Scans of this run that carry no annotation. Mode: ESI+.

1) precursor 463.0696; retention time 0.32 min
198.9852:100 240.9962:32 301.0166:26 283.0048:25 343.0293:19 216.9966:18 180.9748:12 228.9955:11 245.0497:6 259.0063:5

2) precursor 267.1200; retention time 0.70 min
267.1203:100 181.0666:10 121.0106:7 51.8943:6

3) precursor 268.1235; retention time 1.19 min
268.1245:100 209.0783:13 161.1193:13 249.9169:12

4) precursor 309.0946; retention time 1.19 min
309.0948:100 259.2808:8 84.8849:6 116.9082:5

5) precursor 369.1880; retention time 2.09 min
369.1882:100 236.4017:3 127.2043:3 118.2250:3 108.0981:3 119.3998:3 337.4612:3 86.8154:3 97.2604:3

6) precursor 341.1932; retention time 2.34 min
341.1937:100 301.0729:8 115.9482:2 160.8636:2 120.1066:2

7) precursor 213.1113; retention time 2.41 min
213.1107:100 158.9966:10 116.9858:10 167.0702:8 98.9753:8 139.1107:6 93.0705:6 75.0629:6

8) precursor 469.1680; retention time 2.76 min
469.1675:100 325.0884:11 162.0283:5 53.9162:2

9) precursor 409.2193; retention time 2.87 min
409.2252:100 391.2107:12 229.9931:3 217.2184:3

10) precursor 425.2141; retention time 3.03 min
425.2082:100 407.2028:5 228.2450:5 307.9064:4 69.0013:3

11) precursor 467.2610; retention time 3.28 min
265.1430:100 449.2556:93 380.6659:82

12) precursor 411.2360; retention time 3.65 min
93.0700:100 313.9509:80 99.0442:74 220.8633:74 125.0959:69

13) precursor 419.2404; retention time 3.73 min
419.2464:100 401.2308:5 295.1412:4 205.1221:4 181.0494:4 125.0598:3 125.0963:3 93.0701:3 95.0855:3 313.9879:3 161.0954:3 182.8547:3 131.0849:3 294.1366:3 350.7985:3 136.0597:3 85.1146:2 85.0647:2

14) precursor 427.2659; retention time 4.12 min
427.2661:100 95.0857:1 123.0801:1 125.0958:1 93.0700:1 349.8061:1 366.2184:1 161.0962:1 147.0804:1 109.0645:1 107.0854:1 107.0490:1 329.7059:1 119.0855:1 284.0042:1 127.0772:1 133.1012:1 83.0494:1 79.0544:1 193.0871:1

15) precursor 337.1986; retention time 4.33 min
337.1971:100 319.1878:6 167.1060:5 107.0855:5 109.0646:4 147.1171:4 95.0856:4 125.0955:4 99.0442:4 149.0962:4 93.0697:4 123.0798:4 71.0493:3 133.1008:3 95.0488:3 67.0545:3 119.0860:3 71.0860:3 293.3531:2 189.0907:2 127.0754:2 179.1057:2 111.0807:2 111.9499:2 205.0083:2 162.8279:2

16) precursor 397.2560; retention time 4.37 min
209.1168:100 125.0957:84 109.0648:73 81.0700:61 137.0962:58 149.0961:58 111.0802:56 95.0853:54 97.0646:54 150.0996:52 137.0599:51 93.0699:51 163.1121:47 151.0758:46 266.8487:44 107.0853:41 69.0336:40 125.0592:37 84.9776:34

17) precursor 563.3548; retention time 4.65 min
563.3583:100 125.0959:13 447.2749:10 332.8643:7 55.0546:7 212.7732:7 238.2004:6

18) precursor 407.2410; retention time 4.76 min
407.2452:100 333.2053:17 125.0959:10 163.1116:9 99.0438:8 149.0964:8 109.0648:7 81.0700:7 107.0853:6 109.1013:6 93.0700:6 119.0856:6 153.0902:6 165.1275:5 71.0494:5 95.0857:5 161.0960:5 83.0860:4 105.0699:4

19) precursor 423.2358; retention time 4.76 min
423.2314:100 149.0962:12 125.0959:11 81.0700:10 123.0803:10 95.0853:9 109.0648:8 145.1015:8 127.1118:8 71.0494:8 235.1309:8 107.0857:7 119.0853:7 209.1161:7 121.0641:6 95.0492:6 173.0964:6 163.1115:5 247.1326:5 105.0698:5 55.0547:5 153.0906:5 99.0441:5 62.0178:4 51.0191:3

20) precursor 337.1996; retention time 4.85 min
337.1984:100 93.0697:15 123.0802:14 119.0857:14 121.1010:13 319.1888:13 149.0961:13 71.0858:13 81.0699:12 133.1009:12 109.0648:12 291.1954:11 95.0856:10 319.2242:10 165.0907:9 99.0443:9 97.1012:9 153.0907:9 107.0857:9 125.0964:8 145.1017:8 196.2388:8 151.1111:8 137.0597:7 159.1159:7 301.1782:7 226.2890:7 69.0337:7 97.0650:7 71.0493:7 163.1123:7 145.0151:7 223.0042:7 177.0914:7 108.0036:6 79.0542:6

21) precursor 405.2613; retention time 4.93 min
405.2663:100 123.0802:4 119.0854:4 111.0804:3 99.0439:3 127.0751:3 121.1005:3 107.0855:3 79.0543:3 135.0803:3 125.0960:3 125.9278:2 167.0690:2 88.0706:2 105.0699:2 247.8617:2

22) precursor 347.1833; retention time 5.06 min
347.1825:100 81.0700:19 95.0854:11 95.0490:9 107.0856:9 329.2112:9 163.1118:9 93.0695:8 145.1014:8 109.0651:7 133.1008:7 151.1107:7 119.0854:7 135.0805:6 161.0948:6 338.3812:6 105.0699:6 149.0967:6 179.1055:6 69.0338:5

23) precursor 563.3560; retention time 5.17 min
563.3574:100 447.2683:11 107.0853:11 125.0960:9 83.0494:9 549.3047:8 333.7792:7 504.1284:7 95.0857:7 409.0526:7 540.7742:6 358.1215:6 93.0700:5 204.0594:5 51.0143:5 55.0548:5

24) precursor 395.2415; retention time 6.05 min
395.2386:100 109.1011:40 95.0856:27 107.0855:23 97.0649:21 151.1120:20 163.1113:18 79.0544:18 133.1012:16 125.0962:16 119.0858:16 165.1271:15 81.0700:15 192.8996:13 146.9405:13 67.0545:13 121.1011:13 167.0814:12 99.0440:12 282.1890:12 147.1165:12 149.9440:11 137.0974:11 94.0187:11 146.9552:11 83.0856:11 156.0157:10

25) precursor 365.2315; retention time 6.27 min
365.2291:100 107.0858:15 291.1917:13 193.1221:12 67.0545:12 133.1004:12 177.1277:10 159.1167:10 69.0702:10 81.0700:9 105.0696:9 251.1252:9 93.0701:9 119.0856:9 99.0805:9 274.7191:8 220.9971:8 182.0085:8 155.1066:8 58.9163:7 99.0609:7

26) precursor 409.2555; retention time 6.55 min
409.2537:100 95.0856:14 109.1011:13 99.0803:11 127.1111:11 107.0853:10 93.0701:10 57.0704:8 159.1170:8 227.1273:8 345.8166:7 83.0853:7 81.0701:7 67.0546:7 176.9594:7 146.0170:6 69.0704:6 78.9495:5 68.9787:5

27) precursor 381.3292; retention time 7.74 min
381.3301:100 145.0423:30 129.0475:16 281.3026:9 285.7464:7

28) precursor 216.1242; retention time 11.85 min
151.9401:100 216.1262:68 115.9642:61 119.9570:45 152.9641:40 133.9293:35 210.8834:30 133.9747:14 137.9672:14 151.9669:14 134.9538:10 74.9375:7 125.9537:7 207.8136:6 124.9559:6 193.8502:6 51.9726:5

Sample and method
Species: Homo sapiens
Acquired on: Q Exactive
Study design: Human stool metabolomics from healthy adults sampled at baseline and during sleep restriction or sleep loss. Samples were collected at two visits, with repeated injections of each sample. Blanks, wash runs and a standard mix serve as controls.
Preparation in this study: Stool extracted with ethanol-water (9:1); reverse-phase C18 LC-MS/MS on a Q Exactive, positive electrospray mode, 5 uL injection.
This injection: material: stool; treatment: sleep restriction/sleep loss; method: C18 reverse phase, positive mode, Q Exactive; extract: ethanol-water (9:1); time: visit 2
Study: ONR Primary - Stool
Tags: metabolomics, GNPS, Humans, Sleep
Repository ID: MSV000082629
